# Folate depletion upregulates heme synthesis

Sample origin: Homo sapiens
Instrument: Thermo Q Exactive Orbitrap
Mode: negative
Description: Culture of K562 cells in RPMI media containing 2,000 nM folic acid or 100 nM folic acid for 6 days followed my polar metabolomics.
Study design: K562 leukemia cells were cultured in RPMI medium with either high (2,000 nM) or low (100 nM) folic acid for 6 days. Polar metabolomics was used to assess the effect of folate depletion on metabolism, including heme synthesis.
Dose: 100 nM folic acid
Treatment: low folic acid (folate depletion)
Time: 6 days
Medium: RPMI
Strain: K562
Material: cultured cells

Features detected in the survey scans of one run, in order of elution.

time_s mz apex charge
171 193.062 1.3e5 -
171 343.067 1.0e5 -
171 251.067 9.9e4 -
171 256.059 9.8e4 -
171 109.029 9.5e4 -
171 273.009 9.4e4 -
174 233.030 4.7e5 -
174 101.061 4.5e5 -
174 217.035 3.2e5 -
174 301.020 1.6e5 -
174 243.062 1.5e5 -
174 345.094 1.4e5 -
174 338.063 1.3e5 -
174 241.046 1.3e5 -
174 144.030 1.2e5 -
174 241.217 1.1e5 -
174 253.083 1.0e5 -
175 413.084 3.0e5 -
176 213.051 3.2e5 -
176 72.009 2.7e5 -
176 358.078 2.3e5 -
176 286.093 1.9e5 -
176 239.535 1.7e5 -
176 257.077 1.7e5 -
176 367.078 1.1e5 -
176 303.055 9.6e4 -
176 293.078 8.8e4 -
178 253.046 3.0e5 -
178 230.067 2.6e5 -
178 311.052 2.5e5 -
178 487.052 1.9e5 -
178 318.046 1.7e5 -
178 394.125 1.5e5 -
178 301.067 1.3e5 -
178 358.115 1.2e5 -
178 321.072 1.2e5 -
178 312.083 1.2e5 -
178 304.039 1.2e5 -
178 341.062 1.1e5 -
178 311.060 1.1e5 -
178 387.105 1.1e5 -
178 376.088 1.1e5 -
178 429.067 1.0e5 -
178 299.077 9.1e4 -
180 165.019 6.2e5 -
180 166.054 5.9e5 -
180 173.009 5.4e5 -
180 268.046 4.5e5 -
180 89.024 3.1e5 -
180 340.031 2.7e5 -
180 315.035 2.5e5 -
180 70.006 2.5e5 -
180 356.099 2.3e5 -
180 225.051 2.0e5 -
180 444.097 2.0e5 -
180 218.067 2.0e5 -
180 263.060 1.9e5 -
180 257.049 1.8e5 -
180 337.067 1.7e5 -
180 380.062 1.6e5 -
180 699.499 1.6e5 -
180 342.083 1.5e5 -
180 335.062 1.5e5 -
180 323.052 1.5e5 -
180 315.083 1.4e5 -
180 496.073 1.4e5 -
180 276.535 1.2e5 -
180 360.093 1.2e5 -
180 333.083 1.2e5 -
180 372.057 1.1e5 -
180 414.088 1.1e5 -
182 285.025 5.9e5 1
182 226.072 4.9e5 1
182 374.073 4.5e5 -
182 88.004 4.4e5 -
182 131.035 4.0e5 -
182 298.076 3.3e5 -
182 194.046 3.0e5 -
182 355.078 2.8e5 -
182 100.040 2.7e5 -
182 314.051 2.6e5 1
182 85.029 2.3e5 -
182 545.077 2.3e5 -
182 115.051 2.2e5 -
182 419.063 2.2e5 -
182 328.104 1.9e5 -
182 348.093 1.8e5 -
182 245.946 1.6e5 -
182 392.120 1.6e5 -
182 71.014 1.6e5 -
182 223.025 1.6e5 -
182 287.077 1.1e5 -
182 292.107 1.0e5 -
184 200.020 6.4e5 -
184 211.036 3.8e5 -
184 367.088 3.3e5 -
184 303.072 3.1e5 -
184 265.083 1.8e5 -
184 373.089 1.4e5 -
184 555.082 1.0e5 -
184 345.065 1.0e5 -
184 369.058 9.9e4 -
184 331.067 9.8e4 -
184 366.094 9.2e4 -
184 399.068 8.4e4 -
184 480.077 8.3e4 -
184 310.075 7.6e4 -
187 325.068 5.8e5 -
187 233.049 4.4e5 -
187 159.041 2.8e5 -
187 102.056 2.1e5 -
187 290.052 2.1e5 -
187 430.099 2.0e5 -
187 238.035 1.8e5 -
187 247.046 1.8e5 -
187 257.077 1.5e5 -
187 252.051 1.3e5 -
187 368.062 1.2e5 -
187 235.036 1.2e5 -
187 577.105 1.1e5 -
187 265.046 9.8e4 -
187 239.019 9.7e4 -
187 269.049 9.6e4 -
187 376.089 9.3e4 -
187 285.061 8.1e4 -
187 289.088 7.9e4 -
187 382.078 7.8e4 -
187 344.099 7.4e4 -
188 443.094 4.7e5 -
188 384.057 4.2e5 1
188 333.046 1.9e5 -
188 303.055 8.0e4 -
189 101.032 4.8e5 -
189 144.030 4.0e5 -
189 554.080 2.6e5 -
189 383.073 2.6e5 1
189 342.047 2.6e5 1
189 270.025 2.2e5 -
189 312.073 2.0e5 -
189 306.060 1.7e5 -
189 302.088 1.4e5 -
189 105.936 1.4e5 -
189 235.072 1.2e5 -
189 223.072 1.2e5 -
189 256.082 1.1e5 -
189 320.062 1.1e5 -
189 222.040 1.1e5 -
189 226.044 1.1e5 -
189 329.051 1.0e5 -
189 515.067 9.7e4 -
189 271.065 9.6e4 -
189 227.067 9.0e4 -
189 260.077 8.3e4 -
189 268.082 8.1e4 -
189 259.064 7.4e4 -
191 233.030 4.8e5 1
191 200.056 4.1e5 -
191 139.051 4.1e5 -
191 215.009 3.7e5 -
191 95.025 3.6e5 -
191 375.057 2.6e5 -
191 114.056 2.3e5 -
191 239.067 1.4e5 -
191 123.902 1.4e5 -
191 165.067 1.3e5 -
191 199.170 1.1e5 -
191 244.082 1.0e5 -
191 299.051 1.0e5 -
191 289.020 9.9e4 -
191 401.053 9.5e4 -
191 399.068 8.6e4 -
192 271.009 1.3e5 -
193 453.029 5.8e5 1
193 123.020 4.9e5 -
193 196.061 4.1e5 -
193 96.993 2.9e5 -
193 115.040 2.9e5 -
193 260.041 2.5e5 -
193 75.009 2.4e5 -
193 390.068 1.9e5 -
193 154.998 1.8e5 -
193 225.051 1.6e5 -
193 387.038 1.6e5 -
193 792.544 1.5e5 -
193 114.936 1.5e5 -
193 276.535 1.4e5 -
193 72.993 1.4e5 -
193 271.057 1.3e5 -
193 328.104 1.0e5 -
193 400.089 1.0e5 -
193 326.071 9.6e4 -
193 317.099 8.7e4 -
195 127.004 7.0e5 -
195 186.017 6.6e5 -
195 317.051 6.6e5 1
195 99.045 6.2e5 -
195 103.040 6.0e5 -
195 100.016 5.9e5 -
195 109.041 4.8e5 -
195 277.056 4.2e5 1
195 113.024 4.2e5 -
195 186.955 3.5e5 -
195 261.025 3.4e5 -
195 197.020 3.2e5 -
195 354.046 2.6e5 -
195 378.068 2.6e5 -
195 187.052 2.3e5 -
195 324.073 2.1e5 -
195 267.051 2.0e5 -
195 296.041 1.9e5 1
195 439.099 1.8e5 -
195 281.248 1.6e5 -
195 238.072 1.5e5 -
195 742.541 1.4e5 -
195 252.051 1.2e5 -
195 234.061 1.2e5 -
195 149.994 1.2e5 -
195 163.025 1.1e5 -
195 241.046 9.5e4 -
195 291.083 9.3e4 -
195 393.085 9.1e4 -
195 249.025 9.0e4 -
195 349.068 8.9e4 -
195 377.073 8.6e4 -
195 411.068 8.4e4 -
195 236.105 8.1e4 -
196 337.077 9.0e4 -
197 196.025 6.5e5 -
197 221.066 6.1e5 -
197 257.030 4.1e5 -
197 124.040 3.2e5 -
197 87.045 2.7e5 -
197 822.581 1.3e5 -
197 359.043 1.2e5 -
197 314.088 9.2e4 -
197 249.051 8.7e4 -
197 264.072 8.4e4 -
197 344.099 8.2e4 -
197 411.038 7.8e4 -
197 412.088 7.6e4 -
197 223.036 7.6e4 -
199 204.981 7.5e5 -
199 227.056 4.7e5 -
199 186.956 3.8e5 -
199 87.009 2.5e5 -
199 188.056 2.0e5 -
199 296.077 1.9e5 1
199 214.072 1.5e5 -
199 167.035 1.2e5 -
199 231.014 1.2e5 -
199 258.025 7.7e4 -
199 260.077 7.5e4 -
201 319.067 2.8e5 1
202 157.123 4.8e5 -
202 129.056 3.9e5 -
202 345.063 3.7e5 1
202 158.046 2.4e5 -
202 497.057 2.3e5 1
202 321.083 1.9e5 -
202 273.073 1.4e5 -
202 416.084 1.4e5 -
202 250.035 1.2e5 -
202 327.055 1.1e5 -
202 335.052 9.0e4 -
202 435.095 8.7e4 -
202 385.088 8.5e4 -
202 379.106 8.4e4 -
202 263.040 8.4e4 -
202 229.054 7.9e4 -
203 254.030 6.8e5 1
203 382.046 1.2e5 -
204 107.061 4.5e5 -
204 126.019 4.5e5 -
204 267.062 2.9e5 1
204 513.052 2.4e5 1
204 230.031 1.4e5 -
204 308.088 1.2e5 -
204 763.566 1.2e5 -
204 83.014 1.1e5 -
204 168.082 9.9e4 -
204 312.036 9.5e4 -
205 383.043 5.7e5 1
206 72.993 4.4e5 -
206 259.057 3.6e5 -
206 141.030 3.2e5 -
206 356.062 2.6e5 -
206 201.051 2.3e5 -
206 187.039 2.3e5 -
206 272.077 2.0e5 -
206 173.057 2.0e5 -
206 170.009 2.0e5 -
206 105.046 1.7e5 -
206 285.042 1.7e5 -
206 205.160 1.6e5 -
206 818.558 1.5e5 -
206 183.077 1.5e5 -
206 311.088 1.5e5 -
206 227.031 1.3e5 -
206 372.057 1.3e5 -
206 343.067 1.2e5 -
206 340.067 1.2e5 -
206 253.019 1.0e5 -
206 265.035 1.0e5 -
206 345.083 9.5e4 -
206 327.056 8.9e4 -
206 397.040 8.5e4 -
206 220.018 8.2e4 -
207 307.084 4.9e5 -
207 235.046 4.7e5 -
207 306.088 1.1e5 -
208 203.020 7.6e5 -
208 230.067 6.0e5 1
208 115.004 5.8e5 -
208 399.057 5.3e5 -
208 246.033 4.9e5 1
208 300.072 2.9e5 1
208 415.052 2.3e5 -
208 315.036 1.9e5 -
208 73.029 1.8e5 -
208 243.062 1.7e5 -
208 417.085 1.6e5 1
208 173.009 1.5e5 -
208 325.057 1.4e5 -
208 239.140 1.4e5 -
208 251.067 1.3e5 -
208 363.074 1.3e5 -
208 239.020 1.2e5 -
208 380.110 1.1e5 -
208 374.045 1.1e5 -
208 223.025 1.1e5 -
208 124.004 1.0e5 -
208 125.024 1.0e5 -
208 276.044 1.0e5 -
208 108.033 1.0e5 -
208 179.056 1.0e5 -
208 267.014 9.5e4 -
208 310.068 9.3e4 -
208 213.016 9.1e4 -
208 309.073 8.8e4 -
208 285.025 8.5e4 -
208 269.041 8.0e4 -
208 182.009 7.9e4 -
208 245.049 7.8e4 -
208 355.067 7.6e4 -
210 110.025 3.9e5 -
210 237.040 2.6e5 -
210 206.067 2.5e5 -
210 146.046 2.4e5 -
210 259.034 2.1e5 -
210 235.121 2.1e5 -
210 93.046 2.0e5 -
210 169.062 1.7e5 -
210 269.030 1.6e5 -
210 289.075 1.5e5 -
210 339.047 1.5e5 -
210 320.062 1.4e5 -
210 308.041 1.4e5 -
210 347.062 1.3e5 -
210 147.030 1.3e5 -
210 201.976 1.1e5 -
210 150.020 1.1e5 -
210 145.051 1.1e5 -
210 255.089 1.1e5 -
210 341.116 9.7e4 -
210 275.060 7.7e4 -
211 271.046 4.7e5 -
212 373.041 5.5e5 -
212 199.025 4.5e5 -
212 351.057 3.4e5 1
212 122.044 2.4e5 -
212 136.004 2.1e5 -
212 321.046 2.0e5 -
212 286.076 1.3e5 -
212 95.025 1.1e5 -
212 142.998 1.1e5 -
212 276.072 1.0e5 -
212 122.025 9.7e4 -
212 209.009 8.8e4 -
212 400.061 8.7e4 -
212 380.080 8.0e4 -
214 212.056 7.9e5 1
214 205.035 7.3e5 1
214 185.057 6.6e5 -
214 274.057 6.2e5 -
214 198.041 4.5e5 -
214 408.095 4.1e5 1
214 242.030 2.9e5 -
214 135.945 2.0e5 -
214 98.025 1.9e5 -
214 150.056 1.9e5 -
214 189.040 1.8e5 -
214 236.020 1.6e5 -
214 407.099 1.5e5 -
214 292.039 1.2e5 -
214 350.088 1.2e5 -
214 234.002 1.2e5 -
214 279.051 1.1e5 -
214 211.072 1.0e5 -
214 93.034 7.8e4 -
214 165.041 7.6e4 -
